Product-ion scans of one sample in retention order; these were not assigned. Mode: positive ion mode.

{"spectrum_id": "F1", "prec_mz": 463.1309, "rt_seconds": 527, "ms2": [[123.080, 19.5], [151.032, 15.4], [221.074, 16.7], [225.044, 17.7], [227.950, 15.7], [275.247, 15.0], [399.160, 16.0], [401.270, 16.7], [407.207, 16.7], [421.305, 100.0], [421.495, 15.7], [422.310, 33.4], [423.335, 18.4], [429.363, 15.0], [439.319, 29.3], [444.349, 17.4], [461.198, 19.1], [461.312, 20.8]]}

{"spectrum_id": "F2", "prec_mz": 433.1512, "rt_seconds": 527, "ms2": [[98.978, 16.3], [150.026, 15.2], [173.019, 11.8], [199.000, 26.1], [226.951, 14.0], [233.238, 17.7], [241.121, 12.9], [276.165, 14.3], [292.683, 14.9], [313.167, 12.6], [347.184, 13.5], [358.277, 12.1], [367.215, 13.5], [377.313, 12.4], [389.211, 12.1], [430.292, 100.0], [431.297, 34.3], [431.353, 22.7]]}

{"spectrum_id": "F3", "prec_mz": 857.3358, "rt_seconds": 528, "ms2": [[149.060, 6.7], [166.042, 7.2], [291.232, 6.2], [301.213, 100.0], [302.214, 34.5], [303.220, 14.6], [328.174, 6.2], [363.264, 6.8], [377.271, 7.6], [382.309, 6.2], [501.276, 6.3], [520.337, 7.9], [579.430, 6.7], [704.309, 6.6], [728.427, 6.6], [747.652, 6.2], [853.458, 6.7], [855.562, 7.1]]}

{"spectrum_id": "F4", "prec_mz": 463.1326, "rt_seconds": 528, "ms2": [[151.147, 43.9], [167.077, 46.3], [214.260, 35.8], [300.160, 38.2], [308.233, 37.4], [317.143, 35.8], [356.288, 35.0], [372.658, 34.1], [405.291, 33.3], [413.841, 37.4], [420.295, 47.1], [421.308, 100.0], [437.305, 35.8], [443.375, 39.8], [447.329, 35.8], [453.513, 37.4], [461.242, 37.4], [461.332, 70.7]]}

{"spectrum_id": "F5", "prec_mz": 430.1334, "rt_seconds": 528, "ms2": [[119.086, 47.4], [135.118, 55.6], [170.116, 50.5], [173.098, 51.5], [209.097, 42.3], [226.951, 83.5], [245.068, 55.6], [245.146, 53.6], [259.079, 46.4], [311.303, 72.1], [313.274, 46.4], [314.212, 48.4], [364.205, 43.3], [392.301, 43.3], [427.282, 94.8], [427.340, 100.0], [428.240, 49.5], [428.351, 52.6]]}

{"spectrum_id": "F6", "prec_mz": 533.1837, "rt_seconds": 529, "ms2": [[149.096, 53.1], [199.144, 57.3], [267.195, 56.2], [278.180, 56.2], [279.234, 100.0], [280.233, 53.1], [282.281, 54.2], [331.228, 61.5], [378.149, 52.1], [413.351, 52.1], [421.164, 54.2], [453.814, 66.7], [467.344, 62.5], [469.825, 56.2], [489.309, 57.3], [531.294, 70.8], [531.372, 62.5], [531.436, 78.1]]}

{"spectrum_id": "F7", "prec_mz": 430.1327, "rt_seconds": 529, "ms2": [[123.113, 58.0], [131.091, 70.3], [151.135, 64.2], [156.154, 64.2], [175.141, 66.7], [208.126, 59.2], [250.166, 61.7], [311.286, 100.0], [315.151, 64.2], [370.273, 69.1], [397.361, 59.2], [411.319, 65.4], [411.345, 77.8], [415.254, 76.5], [427.248, 79.0], [427.336, 77.8], [428.252, 64.2], [428.293, 69.1]]}

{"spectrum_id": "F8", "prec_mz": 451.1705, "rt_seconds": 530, "ms2": [[108.088, 98.4], [141.128, 79.7], [147.106, 68.7], [155.003, 79.7], [191.185, 78.1], [200.052, 81.2], [210.042, 81.2], [253.067, 90.6], [283.101, 73.5], [319.231, 64.1], [403.288, 87.5], [413.226, 100.0], [413.356, 70.3], [433.299, 96.9], [435.352, 79.7], [448.345, 71.9], [449.239, 75.0], [449.328, 76.6]]}

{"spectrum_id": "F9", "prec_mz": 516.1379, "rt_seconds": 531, "ms2": [[123.115, 54.9], [166.096, 61.0], [202.129, 50.0], [218.939, 52.5], [226.953, 64.6], [248.132, 61.0], [257.246, 100.0], [258.252, 51.2], [267.126, 54.9], [287.143, 52.5], [345.196, 51.2], [364.835, 58.5], [404.203, 61.0], [413.262, 50.0], [471.789, 65.9], [500.286, 58.5], [508.191, 68.3], [514.350, 51.2]]}

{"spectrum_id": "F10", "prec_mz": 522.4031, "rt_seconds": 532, "ms2": [[125.131, 45.8], [163.113, 63.9], [251.195, 44.7], [270.316, 100.0], [271.318, 64.9], [350.850, 53.2], [351.264, 57.5], [411.863, 45.8], [459.119, 53.2], [464.516, 57.5], [483.348, 50.0], [505.315, 78.8], [518.970, 52.2], [519.340, 51.1], [519.855, 56.4], [520.413, 51.1], [520.472, 47.9], [520.583, 82.0]]}

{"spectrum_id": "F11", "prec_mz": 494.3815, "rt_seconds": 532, "ms2": [[97.011, 91.9], [121.108, 82.3], [133.085, 67.7], [150.067, 72.6], [177.119, 100.0], [188.101, 77.4], [226.952, 93.5], [234.931, 80.6], [242.160, 96.8], [242.276, 71.0], [251.199, 74.2], [307.126, 67.7], [334.273, 91.9], [356.920, 77.4], [398.349, 69.4], [417.297, 77.4], [492.129, 74.2], [492.545, 79.0]]}

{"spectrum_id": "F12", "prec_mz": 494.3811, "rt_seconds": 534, "ms2": [[115.077, 80.4], [154.045, 73.2], [242.287, 73.2], [270.312, 83.9], [288.922, 94.7], [311.164, 73.2], [356.904, 75.0], [417.338, 100.0], [419.308, 75.0], [422.276, 78.6], [427.251, 80.4], [427.296, 76.8], [430.276, 78.6], [434.299, 83.9], [454.318, 80.4], [458.399, 76.8], [459.482, 87.5], [472.793, 75.0]]}

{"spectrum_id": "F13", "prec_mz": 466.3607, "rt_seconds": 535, "ms2": [[101.063, 50.0], [201.072, 49.0], [217.106, 49.0], [262.921, 55.2], [271.129, 52.1], [307.154, 45.8], [307.866, 53.1], [312.813, 49.0], [324.131, 52.1], [373.719, 53.1], [383.264, 50.0], [423.204, 49.0], [427.316, 50.0], [428.350, 47.9], [431.759, 46.9], [444.262, 59.4], [463.281, 100.0], [463.766, 47.9]]}

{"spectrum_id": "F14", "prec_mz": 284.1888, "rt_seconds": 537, "ms2": [[100.077, 62.5], [109.095, 61.0], [136.123, 62.5], [141.952, 62.5], [149.132, 68.8], [160.988, 81.3], [201.094, 64.1], [205.102, 82.9], [206.020, 100.0], [213.184, 70.3], [217.040, 68.8], [227.202, 75.0], [235.047, 82.9], [237.224, 64.1], [248.258, 68.8], [252.168, 73.5], [264.255, 65.6], [270.189, 95.3]]}

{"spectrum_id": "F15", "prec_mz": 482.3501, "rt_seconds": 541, "ms2": [[151.113, 43.8], [158.970, 43.8], [213.235, 49.0], [224.132, 44.8], [254.288, 71.9], [272.205, 66.7], [325.149, 57.3], [371.062, 47.9], [374.208, 45.9], [404.110, 46.9], [436.361, 42.7], [439.259, 45.9], [440.315, 49.0], [441.304, 55.2], [446.282, 55.2], [464.519, 62.5], [480.512, 95.9], [480.539, 100.0]]}

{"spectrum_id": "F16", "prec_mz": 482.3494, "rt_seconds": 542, "ms2": [[97.065, 41.1], [189.050, 39.3], [194.126, 46.4], [195.226, 42.0], [254.287, 60.7], [296.122, 39.3], [317.125, 42.0], [397.881, 50.0], [411.234, 41.1], [413.372, 40.2], [421.209, 38.4], [438.323, 42.0], [439.306, 58.0], [459.346, 41.1], [464.536, 42.9], [480.297, 41.1], [480.509, 58.9], [480.552, 100.0]]}

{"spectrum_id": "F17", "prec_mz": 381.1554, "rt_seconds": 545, "ms2": [[109.101, 100.0], [109.117, 56.2], [111.117, 58.4], [127.114, 56.2], [135.120, 49.0], [141.072, 46.9], [151.152, 86.5], [173.143, 55.2], [207.065, 57.3], [213.044, 45.8], [219.176, 49.0], [251.181, 44.8], [264.929, 45.8], [271.202, 44.8], [321.214, 45.8], [334.853, 49.0], [339.179, 65.6], [342.205, 44.8]]}

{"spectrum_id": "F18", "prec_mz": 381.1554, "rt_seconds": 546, "ms2": [[109.102, 79.3], [147.115, 32.3], [175.138, 29.3], [187.147, 29.9], [199.153, 28.7], [209.132, 28.1], [214.164, 32.9], [242.288, 35.4], [243.942, 27.4], [247.154, 45.8], [255.226, 36.6], [262.151, 28.1], [303.105, 28.7], [315.227, 100.0], [337.177, 27.4], [363.342, 32.3], [365.340, 62.8], [379.293, 43.3]]}

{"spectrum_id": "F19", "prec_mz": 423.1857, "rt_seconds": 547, "ms2": [[131.091, 52.8], [161.140, 46.2], [174.900, 67.0], [180.179, 47.3], [191.064, 50.5], [257.226, 55.0], [270.982, 48.4], [286.262, 50.5], [295.192, 60.4], [324.171, 48.4], [337.177, 51.7], [348.983, 50.5], [357.144, 51.7], [381.190, 48.4], [381.331, 48.4], [383.319, 47.3], [420.190, 56.1], [421.309, 100.0]]}

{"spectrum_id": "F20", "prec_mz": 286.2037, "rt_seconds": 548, "ms2": [[119.955, 19.4], [121.110, 19.8], [158.076, 16.1], [159.108, 17.0], [175.018, 22.1], [184.057, 28.6], [200.103, 18.4], [233.133, 24.9], [248.250, 19.8], [268.309, 18.4], [271.258, 17.5], [284.295, 100.0]]}

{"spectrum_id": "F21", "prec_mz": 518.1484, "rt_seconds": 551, "ms2": [[133.980, 62.9], [135.030, 60.0], [184.892, 62.9], [214.150, 65.7], [222.928, 57.2], [253.289, 68.6], [276.081, 97.2], [280.903, 61.5], [316.223, 58.6], [318.034, 75.7], [323.226, 62.9], [347.101, 58.6], [448.152, 64.3], [451.201, 85.8], [503.298, 58.6], [515.357, 100.0], [515.393, 72.9], [516.273, 61.5]]}

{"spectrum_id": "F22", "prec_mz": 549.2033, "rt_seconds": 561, "ms2": [[98.036, 44.2], [139.070, 42.5], [249.177, 41.6], [263.164, 100.0], [264.170, 85.9], [267.206, 39.8], [279.907, 42.5], [344.869, 45.1], [367.217, 42.5], [378.221, 42.5], [421.052, 42.5], [477.259, 50.4], [478.024, 42.5], [479.269, 43.4], [482.272, 39.8], [503.262, 41.6], [546.355, 46.0], [547.376, 90.3]]}

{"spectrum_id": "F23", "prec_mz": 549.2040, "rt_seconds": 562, "ms2": [[139.044, 23.6], [179.099, 24.2], [205.197, 26.9], [238.220, 28.6], [263.160, 100.0], [265.170, 23.1], [270.305, 22.5], [359.675, 24.2], [437.258, 34.6], [481.263, 41.8], [500.281, 22.5], [523.823, 26.4], [528.341, 25.8], [531.411, 25.8], [546.386, 24.7], [546.472, 23.1], [547.305, 29.7], [547.399, 35.7]]}

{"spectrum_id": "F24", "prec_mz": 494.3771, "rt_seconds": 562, "ms2": [[130.166, 68.3], [184.888, 53.0], [226.953, 50.6], [257.137, 51.8], [271.134, 53.0], [288.920, 61.2], [311.197, 55.3], [383.838, 55.3], [429.300, 61.2], [433.852, 50.6], [436.322, 70.6], [453.337, 60.0], [454.282, 50.6], [454.876, 56.5], [455.123, 50.6], [482.368, 57.7], [492.299, 75.3], [492.539, 100.0]]}

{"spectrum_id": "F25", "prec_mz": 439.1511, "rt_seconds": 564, "ms2": [[121.065, 40.1], [159.116, 21.0], [183.173, 25.7], [189.812, 24.6], [197.131, 22.2], [199.089, 26.3], [214.124, 24.6], [275.269, 26.3], [315.153, 29.9], [369.283, 24.6], [395.276, 31.1], [423.326, 22.2], [437.236, 100.0], [437.325, 18.6]]}

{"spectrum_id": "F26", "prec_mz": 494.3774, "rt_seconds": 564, "ms2": [[207.889, 28.7], [209.896, 36.5], [215.106, 45.0], [220.986, 43.4], [226.953, 100.0], [234.195, 42.7], [242.289, 32.6], [259.199, 30.2], [270.314, 51.2], [288.922, 58.1], [321.191, 36.5], [341.312, 29.5], [363.315, 40.3], [428.147, 31.8], [435.371, 40.3], [491.286, 42.7], [491.339, 29.5], [492.550, 42.7]]}

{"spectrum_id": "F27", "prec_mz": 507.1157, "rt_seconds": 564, "ms2": [[253.261, 8.6], [256.292, 9.0], [301.214, 9.8], [325.122, 9.8], [377.258, 8.6], [437.229, 13.1], [438.036, 11.0], [439.191, 10.4], [439.317, 100.0], [440.316, 71.0], [441.325, 11.0], [441.374, 9.0], [460.215, 9.4], [461.291, 10.0], [485.814, 9.4], [505.297, 8.8], [505.330, 14.3], [505.365, 10.4]]}

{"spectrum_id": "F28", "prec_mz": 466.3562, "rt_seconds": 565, "ms2": [[132.992, 74.3], [156.091, 65.7], [198.951, 55.7], [219.100, 55.7], [226.080, 100.0], [242.283, 98.6], [243.949, 50.0], [265.963, 55.7], [268.307, 62.9], [360.181, 51.4], [362.929, 54.3], [391.219, 68.6], [454.326, 62.9], [461.343, 50.0], [463.184, 61.4], [463.300, 91.4], [463.787, 62.9], [464.730, 70.0]]}

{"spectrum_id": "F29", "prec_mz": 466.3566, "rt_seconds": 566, "ms2": [[141.133, 49.2], [155.147, 44.9], [168.985, 39.0], [197.081, 48.3], [212.238, 39.0], [226.961, 40.7], [330.137, 40.7], [333.905, 42.4], [354.276, 36.4], [401.883, 38.2], [421.163, 40.7], [425.364, 43.2], [429.334, 39.8], [446.815, 42.4], [463.285, 57.6], [463.773, 100.0], [464.270, 47.5], [464.303, 37.3]]}

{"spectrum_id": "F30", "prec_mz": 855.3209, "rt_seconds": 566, "ms2": [[226.962, 7.8], [264.886, 6.5], [298.863, 6.2], [299.063, 6.4], [315.118, 5.8], [326.891, 5.6], [360.151, 6.2], [368.871, 6.2], [371.264, 6.1], [439.317, 100.0], [440.320, 46.1], [477.338, 6.4], [495.566, 9.0], [498.907, 5.8], [538.237, 6.2], [581.393, 5.5], [600.473, 5.3], [647.375, 6.1]]}

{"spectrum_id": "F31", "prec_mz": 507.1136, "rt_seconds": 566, "ms2": [[144.878, 14.5], [158.958, 9.2], [213.100, 9.2], [256.264, 9.9], [297.808, 10.1], [301.208, 9.6], [301.923, 9.6], [326.348, 9.4], [370.323, 11.0], [421.233, 9.9], [439.320, 100.0], [440.322, 40.4], [441.322, 16.4], [442.258, 9.6], [457.340, 11.6], [504.435, 10.3], [505.273, 9.6], [505.331, 10.1]]}

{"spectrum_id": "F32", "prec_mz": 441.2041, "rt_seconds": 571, "ms2": [[111.118, 35.7], [129.128, 33.1], [135.122, 73.5], [147.120, 45.7], [184.897, 34.4], [186.143, 37.7], [189.166, 100.0], [233.190, 38.4], [235.170, 59.6], [251.044, 34.4], [257.222, 35.7], [287.235, 43.0], [288.250, 39.7], [351.797, 36.4], [403.373, 37.7], [425.344, 58.3], [438.235, 39.7], [439.318, 64.3]]}

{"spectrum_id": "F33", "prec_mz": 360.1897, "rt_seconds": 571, "ms2": [[105.070, 100.0], [106.074, 27.0], [109.103, 19.1], [122.095, 50.0], [149.027, 18.1], [156.820, 19.1], [158.967, 64.2], [159.079, 23.5], [183.098, 22.5], [221.230, 21.1], [222.148, 21.6], [226.952, 51.5], [256.264, 22.1], [342.288, 26.5], [343.198, 19.1], [358.153, 18.6], [358.241, 19.6], [358.345, 18.6]]}

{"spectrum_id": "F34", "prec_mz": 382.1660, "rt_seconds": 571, "ms2": [[109.065, 36.1], [157.102, 83.5], [159.116, 50.5], [187.056, 37.1], [199.148, 41.2], [227.147, 42.3], [229.167, 43.3], [240.798, 57.7], [241.166, 41.2], [243.937, 42.3], [246.952, 43.3], [269.200, 38.1], [294.247, 38.1], [295.084, 41.2], [313.185, 38.1], [338.338, 44.3], [367.336, 100.0], [376.683, 39.2]]}

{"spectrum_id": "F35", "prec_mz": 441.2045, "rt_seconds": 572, "ms2": [[121.101, 35.4], [123.118, 59.6], [133.100, 64.5], [149.098, 100.0], [151.121, 35.4], [154.133, 36.2], [163.111, 34.0], [175.150, 56.0], [187.155, 51.0], [189.167, 36.9], [190.131, 34.0], [235.170, 53.2], [269.185, 34.7], [287.232, 91.4], [314.264, 38.3], [382.312, 39.0], [438.243, 45.4], [439.321, 57.4]]}

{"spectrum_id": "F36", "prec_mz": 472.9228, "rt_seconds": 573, "ms2": [[116.054, 16.4], [116.072, 5.9], [129.149, 5.3], [172.116, 47.1], [173.116, 8.7], [174.109, 4.9], [234.040, 5.2], [266.001, 5.2], [266.976, 5.8], [268.029, 5.1], [270.031, 5.7], [288.041, 6.5], [303.252, 5.7], [362.876, 6.5], [436.320, 5.3], [471.105, 100.0], [471.168, 6.4], [471.292, 12.4]]}

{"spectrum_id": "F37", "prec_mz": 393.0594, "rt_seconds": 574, "ms2": [[115.957, 44.6], [134.108, 56.5], [157.102, 79.4], [159.114, 47.8], [167.030, 90.2], [185.021, 65.2], [195.116, 50.0], [264.954, 51.1], [269.224, 44.6], [271.200, 42.4], [285.187, 40.2], [293.221, 44.6], [297.232, 53.2], [332.293, 43.5], [377.320, 59.8], [389.321, 50.0], [391.190, 100.0], [391.245, 48.9]]}

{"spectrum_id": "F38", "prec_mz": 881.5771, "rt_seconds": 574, "ms2": [[172.117, 22.9], [268.023, 11.1], [270.020, 6.5], [288.030, 3.7], [355.263, 4.0], [469.290, 4.7], [471.104, 100.0], [472.106, 33.4], [472.737, 3.6], [473.102, 58.8], [474.108, 16.7], [475.101, 16.7], [476.098, 6.6], [520.588, 3.9], [522.596, 87.2], [523.600, 35.7], [524.598, 11.7], [525.393, 3.8]]}

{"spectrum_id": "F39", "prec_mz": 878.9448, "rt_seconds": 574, "ms2": [[116.052, 5.5], [172.116, 15.5], [226.954, 4.2], [233.116, 3.5], [286.038, 5.1], [291.041, 3.3], [291.234, 3.6], [341.250, 3.3], [450.411, 3.3], [471.106, 100.0], [472.107, 26.1], [473.102, 52.0], [474.106, 15.7], [475.102, 8.0], [517.472, 3.5], [522.596, 30.7], [523.604, 13.3], [749.193, 3.6]]}

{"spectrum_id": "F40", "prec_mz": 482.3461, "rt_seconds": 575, "ms2": [[95.086, 14.6], [140.072, 14.0], [217.190, 13.2], [235.202, 12.1], [254.284, 18.7], [255.297, 14.8], [283.167, 12.4], [300.166, 14.0], [303.821, 13.5], [345.215, 13.2], [346.177, 12.1], [429.368, 12.1], [441.336, 12.9], [444.803, 13.5], [461.408, 12.6], [464.520, 18.1], [479.245, 14.0], [480.548, 100.0]]}

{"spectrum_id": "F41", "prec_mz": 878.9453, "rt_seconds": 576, "ms2": [[172.114, 11.3], [175.130, 4.2], [219.095, 4.0], [226.951, 5.3], [255.230, 4.2], [268.024, 4.2], [270.022, 3.9], [288.037, 7.2], [336.923, 3.9], [362.918, 5.9], [471.104, 100.0], [472.103, 22.3], [473.101, 42.5], [474.106, 10.3], [475.103, 4.4], [522.598, 32.5], [523.601, 19.4], [875.654, 5.4]]}

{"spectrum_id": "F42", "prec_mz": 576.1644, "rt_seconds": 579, "ms2": [[144.079, 58.2], [158.961, 41.8], [187.143, 45.5], [216.124, 65.5], [223.098, 50.0], [243.151, 47.3], [264.899, 47.3], [290.966, 60.0], [319.251, 42.7], [444.865, 46.4], [457.372, 47.3], [497.340, 59.1], [507.349, 42.7], [565.387, 53.6], [573.353, 59.1], [573.448, 47.3], [573.914, 100.0], [574.379, 67.3]]}

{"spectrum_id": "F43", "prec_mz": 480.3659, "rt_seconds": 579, "ms2": [[195.130, 53.9], [197.081, 60.5], [207.909, 53.9], [228.279, 55.2], [241.175, 65.7], [242.292, 89.4], [254.284, 67.1], [258.281, 53.9], [298.193, 56.5], [345.251, 56.5], [365.124, 71.0], [366.414, 55.2], [395.926, 53.9], [439.334, 57.9], [445.403, 53.9], [446.285, 57.9], [464.524, 90.8], [478.530, 100.0]]}

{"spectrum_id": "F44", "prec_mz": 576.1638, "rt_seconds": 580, "ms2": [[167.097, 46.3], [214.002, 40.5], [226.955, 76.9], [244.924, 40.5], [251.135, 37.2], [254.144, 42.2], [255.061, 37.2], [393.214, 48.0], [440.975, 41.3], [442.877, 37.2], [477.391, 39.7], [519.380, 38.0], [531.941, 38.0], [550.384, 38.0], [573.336, 54.6], [573.426, 55.4], [573.910, 100.0], [574.402, 89.3]]}

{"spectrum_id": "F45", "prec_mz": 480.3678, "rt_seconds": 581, "ms2": [[110.105, 46.5], [121.065, 45.4], [137.137, 62.8], [187.152, 60.5], [206.100, 69.8], [234.153, 45.4], [254.278, 100.0], [255.297, 55.8], [258.282, 60.5], [310.343, 51.2], [353.064, 47.7], [411.226, 52.3], [436.495, 53.5], [441.331, 53.5], [446.290, 64.0], [464.526, 54.7], [477.382, 62.8], [478.417, 67.5]]}

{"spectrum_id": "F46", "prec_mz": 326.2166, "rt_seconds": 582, "ms2": [[95.086, 15.0], [122.958, 16.9], [158.961, 14.0], [159.159, 20.8], [167.151, 19.9], [200.205, 14.3], [213.188, 18.2], [214.160, 14.3], [245.996, 12.7], [256.261, 100.0], [268.174, 16.9], [280.711, 16.3], [285.147, 14.3], [285.270, 13.0], [286.273, 14.3], [286.307, 13.4], [324.229, 24.4], [324.302, 18.6]]}

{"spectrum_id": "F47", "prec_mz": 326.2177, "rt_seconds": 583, "ms2": [[102.093, 14.0], [130.125, 16.7], [144.137, 14.9], [150.073, 13.4], [150.134, 16.7], [174.990, 15.5], [186.223, 14.3], [187.184, 13.7], [197.014, 14.3], [208.030, 11.9], [213.125, 11.9], [242.850, 13.4], [256.263, 100.0], [257.265, 17.6], [278.176, 19.3], [284.290, 12.5], [286.308, 14.3], [324.224, 14.0]]}

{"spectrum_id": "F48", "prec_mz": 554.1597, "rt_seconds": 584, "ms2": [[188.097, 28.7], [193.062, 25.4], [217.085, 26.5], [225.160, 24.9], [232.970, 25.4], [243.145, 24.9], [272.243, 23.2], [312.685, 29.8], [339.155, 24.9], [339.254, 29.3], [346.788, 25.4], [421.107, 27.1], [483.270, 31.5], [513.793, 23.8], [551.351, 58.6], [551.877, 31.5], [552.360, 53.0], [552.395, 100.0]]}

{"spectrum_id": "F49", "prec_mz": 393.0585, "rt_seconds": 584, "ms2": [[130.157, 92.5], [131.087, 67.9], [133.983, 79.3], [150.020, 67.9], [170.996, 66.0], [175.106, 81.1], [178.047, 73.6], [305.252, 77.4], [325.220, 77.4], [333.153, 71.7], [347.221, 77.4], [353.285, 69.8], [354.014, 81.1], [362.690, 96.3], [377.220, 77.4], [390.255, 96.3], [391.113, 100.0], [391.245, 83.0]]}

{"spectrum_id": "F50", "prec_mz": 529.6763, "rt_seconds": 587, "ms2": [[226.949, 48.5], [254.142, 55.4], [287.122, 43.5], [329.244, 47.5], [339.221, 47.5], [342.189, 54.4], [371.237, 48.5], [395.221, 48.5], [463.261, 60.4], [463.376, 46.5], [465.214, 85.1], [506.462, 53.5], [509.340, 46.5], [519.320, 59.4], [521.372, 66.3], [521.866, 51.5], [527.297, 54.4], [527.387, 100.0]]}

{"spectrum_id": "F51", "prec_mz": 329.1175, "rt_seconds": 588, "ms2": [[123.117, 17.3], [137.095, 14.4], [149.139, 17.6], [158.069, 15.8], [188.174, 18.0], [191.183, 18.3], [259.174, 15.5], [268.272, 24.8], [285.280, 100.0], [286.286, 53.9], [287.298, 15.8], [290.901, 15.5], [291.992, 17.3], [304.286, 21.2], [309.148, 16.9], [326.373, 27.3], [327.053, 16.9], [327.215, 16.5]]}

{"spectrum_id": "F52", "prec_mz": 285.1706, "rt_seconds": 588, "ms2": [[103.077, 43.3], [109.099, 51.6], [111.080, 47.4], [123.079, 51.6], [125.136, 61.9], [129.987, 56.7], [135.119, 57.8], [149.131, 78.4], [158.099, 66.0], [158.963, 45.4], [177.110, 51.6], [196.174, 48.5], [203.130, 52.6], [209.188, 45.4], [215.200, 100.0], [245.107, 52.6], [283.154, 50.5], [283.187, 76.3]]}

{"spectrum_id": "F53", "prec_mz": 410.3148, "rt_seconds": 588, "ms2": [[112.022, 45.7], [126.089, 63.8], [135.079, 50.5], [155.066, 43.8], [163.016, 41.9], [171.108, 43.8], [173.011, 44.8], [174.099, 42.8], [202.125, 40.0], [233.231, 43.8], [323.226, 40.0], [330.242, 72.3], [341.229, 46.7], [343.143, 43.8], [381.371, 45.7], [391.333, 53.3], [408.193, 40.9], [408.321, 100.0]]}

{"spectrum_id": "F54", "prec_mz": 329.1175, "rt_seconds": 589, "ms2": [[91.060, 47.9], [112.123, 37.9], [135.119, 33.6], [142.160, 29.3], [171.139, 32.1], [187.166, 30.0], [217.883, 37.1], [249.146, 37.9], [257.246, 34.3], [268.263, 67.9], [271.075, 31.4], [278.999, 34.3], [285.240, 35.0], [285.277, 100.0], [286.277, 82.1], [306.299, 35.0], [326.858, 32.9], [327.255, 64.3]]}

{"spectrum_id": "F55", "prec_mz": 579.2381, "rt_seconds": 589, "ms2": [[153.089, 25.6], [192.145, 23.7], [221.111, 25.1], [227.126, 23.7], [250.256, 23.7], [275.208, 28.5], [293.206, 71.5], [308.186, 25.6], [309.240, 100.0], [385.376, 25.1], [462.314, 23.7], [464.274, 27.5], [558.555, 31.9], [576.332, 41.1], [576.437, 44.4], [576.884, 37.2], [577.376, 41.1], [577.439, 49.7]]}

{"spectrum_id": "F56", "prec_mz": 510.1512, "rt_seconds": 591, "ms2": [[102.069, 4.6], [130.041, 4.8], [137.064, 6.3], [263.120, 5.5], [318.128, 4.9], [346.228, 5.0], [402.179, 6.2], [445.327, 5.0], [446.883, 4.6], [451.793, 4.6], [466.225, 4.6], [469.130, 4.6], [469.397, 5.9], [477.869, 4.6], [507.325, 18.9], [507.573, 5.3], [508.325, 12.8], [508.581, 100.0]]}

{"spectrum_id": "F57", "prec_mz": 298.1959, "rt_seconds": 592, "ms2": [[120.991, 100.0], [133.109, 82.8], [158.189, 56.3], [167.153, 54.7], [244.161, 65.6], [251.053, 87.5], [255.226, 64.1], [257.153, 65.6], [257.242, 60.9], [259.322, 54.7], [274.798, 50.0], [287.132, 62.5]]}

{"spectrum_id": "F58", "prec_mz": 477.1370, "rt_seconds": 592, "ms2": [[89.058, 65.7], [119.063, 65.7], [123.117, 70.0], [153.065, 80.0], [153.997, 60.0], [155.100, 60.0], [165.017, 82.9], [193.119, 70.0], [239.189, 81.4], [250.993, 70.0], [351.193, 65.7], [375.996, 74.3], [405.278, 75.7], [416.951, 64.3], [441.259, 84.3], [441.334, 74.3], [474.378, 64.3], [475.292, 100.0]]}

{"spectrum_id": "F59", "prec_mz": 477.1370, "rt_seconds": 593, "ms2": [[153.052, 93.2], [171.064, 53.4], [223.137, 56.8], [256.258, 55.7], [365.191, 59.1], [433.961, 56.8], [440.315, 56.8], [441.769, 58.0], [453.809, 60.2], [456.258, 55.7], [459.278, 98.9], [459.815, 100.0], [471.578, 70.5], [474.248, 58.0], [475.230, 70.5], [475.310, 61.4], [475.353, 64.8], [475.409, 89.8]]}

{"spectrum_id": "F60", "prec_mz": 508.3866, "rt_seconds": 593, "ms2": [[111.045, 10.9], [172.114, 12.1], [188.103, 11.9], [264.103, 10.6], [284.325, 10.6], [352.212, 15.6], [366.167, 10.6], [411.233, 10.9], [441.332, 100.0], [442.332, 49.6], [443.341, 15.8], [459.222, 10.6], [465.328, 17.0], [467.352, 12.3], [492.532, 16.1], [499.366, 11.6], [506.350, 18.5], [506.556, 15.8]]}

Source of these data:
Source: Cyanobacteria
Mass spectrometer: maXis
Preparation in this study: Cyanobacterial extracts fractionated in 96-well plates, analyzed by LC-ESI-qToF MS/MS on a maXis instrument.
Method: LC-ESI-qToF MS/MS, maXis
Project: Cyanobacteria
